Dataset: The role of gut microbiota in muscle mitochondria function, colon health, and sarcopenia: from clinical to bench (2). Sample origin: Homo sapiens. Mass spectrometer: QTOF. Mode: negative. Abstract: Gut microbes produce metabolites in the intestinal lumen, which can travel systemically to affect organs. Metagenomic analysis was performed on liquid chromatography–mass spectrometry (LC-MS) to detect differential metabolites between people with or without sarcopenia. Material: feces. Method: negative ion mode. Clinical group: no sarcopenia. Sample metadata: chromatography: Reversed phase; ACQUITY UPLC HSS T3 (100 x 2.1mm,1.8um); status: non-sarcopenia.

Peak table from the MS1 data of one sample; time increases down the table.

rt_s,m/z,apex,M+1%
425,473.287,6.7e2,-
425,403.269,5.9e2,-
425,353.103,5.3e2,-
425,514.337,5.0e2,-
426,553.319,1.0e3,39
426,389.269,3.3e2,-
426,313.238,3.7e2,-
426,364.938,3.2e2,-
426,317.150,3.0e2,-
427,511.362,7.2e2,-
427,594.334,4.4e2,-
427,199.902,2.2e2,-
428,417.263,6.9e2,-
428,487.318,6.3e2,-
429,448.305,9.9e2,-
429,671.290,4.9e2,-
429,410.230,6.9e2,-
429,692.256,6.8e2,-
429,135.895,4.0e2,-
430,652.296,1.1e3,-
430,676.293,9.0e2,-
430,356.170,8.7e2,-
430,691.241,6.8e2,-
430,653.291,5.6e2,-
430,625.277,4.5e2,-
430,545.315,3.8e2,-
430,687.274,3.5e2,-
430,689.284,8.9e2,45
430,221.155,4.6e2,-
430,329.151,3.3e2,-
430,236.105,2.8e2,-
431,155.865,9.5e2,-
432,533.358,5.8e2,-
433,391.210,3.1e2,-
433,779.543,1.0e3,43
433,550.110,9.1e2,-
433,471.271,7.6e2,-
433,552.107,6.2e2,-
433,474.245,4.7e2,-
433,485.256,4.5e2,-
433,520.363,4.4e2,-
433,449.290,3.5e2,-
434,399.220,1.2e3,-
434,425.245,1.0e3,37
434,257.176,4.3e2,-
434,571.179,4.3e2,-
434,447.227,4.0e2,-
434,554.106,2.6e2,-
434,554.317,2.8e2,-
435,407.279,5.2e2,-
435,529.866,3.1e2,-
436,499.915,3.0e2,-
436,143.991,2.8e2,-
436,172.884,5.0e2,-
436,269.248,3.1e2,-
437,211.000,5.3e2,-
437,768.861,2.8e2,-
437,305.175,3.8e2,-
437,259.191,3.1e2,-
437,634.887,2.9e2,-
438,311.222,1.0e3,-
438,359.189,3.5e2,-
438,297.167,3.5e2,-
438,201.834,4.3e2,-
438,770.861,3.1e2,-
439,191.857,2.7e2,-
439,500.913,2.5e2,-
439,197.766,4.1e2,-
440,197.906,1.2e3,-
440,211.946,1.0e3,-
440,240.924,2.8e2,-
440,473.217,4.4e2,-
440,223.840,3.8e2,-
440,270.974,3.4e2,-
440,247.892,3.2e2,-
441,554.346,4.5e2,-
441,551.304,4.0e2,-
441,143.991,3.7e2,-
441,78.959,3.0e2,-
441,189.860,3.0e2,-
442,313.238,1.2e3,-
442,173.013,4.2e2,-
442,387.253,3.8e2,-
442,424.245,3.3e2,-
442,337.237,7.9e2,-
442,425.246,3.6e2,-
442,206.974,2.8e2,-
443,389.269,1.2e3,-
443,101.002,3.7e2,-
443,171.104,3.6e2,-
443,282.251,3.0e2,-
443,210.949,1.1e3,-
443,329.175,5.5e2,-
443,199.902,4.4e2,-
443,194.956,3.2e2,-
443,191.857,2.9e2,-
444,241.181,5.6e2,-
444,178.834,3.9e2,-
445,465.320,1.1e3,32
445,315.253,3.1e2,-
445,243.159,4.4e2,-
446,554.347,7.4e2,-
446,255.631,4.0e2,-
447,473.287,1.1e3,-
447,511.233,7.8e2,-
447,512.269,5.3e2,-
447,607.455,4.0e2,-
447,552.247,3.8e2,-
447,805.556,8.8e2,-
447,555.222,6.1e2,-
447,556.119,6.0e2,-
447,573.195,5.8e2,-
447,424.245,5.0e2,-
447,553.128,4.3e2,-
447,407.327,4.2e2,-
447,491.210,4.0e2,-
447,516.148,3.3e2,-
447,489.261,3.1e2,-
447,499.916,3.0e2,-
448,487.272,5.9e2,-
448,528.315,5.2e2,-
448,539.242,4.8e2,-
448,549.272,3.4e2,-
448,501.297,4.1e2,-
448,474.290,3.5e2,-
448,768.860,3.4e2,-
448,173.013,2.6e2,-
449,451.304,8.8e2,-
449,78.959,2.4e2,-
449,462.321,5.0e2,-
450,211.947,5.1e2,-
450,210.949,3.8e2,-
450,145.865,3.7e2,-
450,222.829,3.0e2,-
450,425.246,1.0e3,-
451,323.198,6.1e2,-
451,350.217,4.8e2,-
451,781.560,9.5e2,54
451,315.253,5.3e2,-
452,525.249,6.5e2,-
452,197.962,4.1e2,-
452,424.246,1.2e3,-
452,491.210,5.6e2,-
452,518.146,5.5e2,-
452,523.309,5.5e2,-
452,474.290,3.4e2,-
452,528.204,3.2e2,-
453,805.556,1.0e3,46
453,516.148,6.6e2,-
453,555.221,5.9e2,-
453,423.184,3.8e2,-
453,531.201,3.2e2,-
453,650.866,2.5e2,-
454,766.536,1.0e3,38
454,434.265,1.2e3,33
454,488.236,1.1e3,-
455,211.134,4.1e2,-
455,1033.522,2.7e2,-
455,499.330,6.4e2,-
455,417.321,3.8e2,-
456,211.947,5.5e2,-
456,471.308,5.3e2,-
456,195.139,5.2e2,-
456,472.313,3.8e2,-
456,364.938,3.6e2,-
456,239.128,1.3e3,-
456,498.328,8.2e2,-
456,311.222,4.2e2,-
456,143.991,2.8e2,-
457,379.173,4.7e2,-
457,282.251,3.8e2,-
457,499.915,3.2e2,-
457,328.175,7.4e2,-
457,511.271,7.0e2,38
457,303.154,5.8e2,-
457,426.021,4.9e2,-
457,428.018,4.7e2,-
458,550.109,6.8e2,-
458,279.766,3.4e2,-
458,529.865,3.3e2,-
459,801.526,1.3e3,45
459,471.271,1.0e3,-
459,241.793,8.1e2,-
459,143.868,4.5e2,-
459,553.205,4.5e2,-
459,137.892,3.9e2,-
459,526.187,3.8e2,-
459,193.815,3.7e2,-
459,227.201,3.1e2,-
459,537.228,2.9e2,-
459,277.770,2.9e2,-
459,573.177,2.8e2,-
459,447.227,1.2e3,35
459,552.107,7.0e2,-
459,509.219,6.6e2,-
459,571.179,6.4e2,-
459,132.900,4.4e2,-
459,178.834,3.7e2,-
459,529.186,3.6e2,-
460,485.256,8.8e2,-
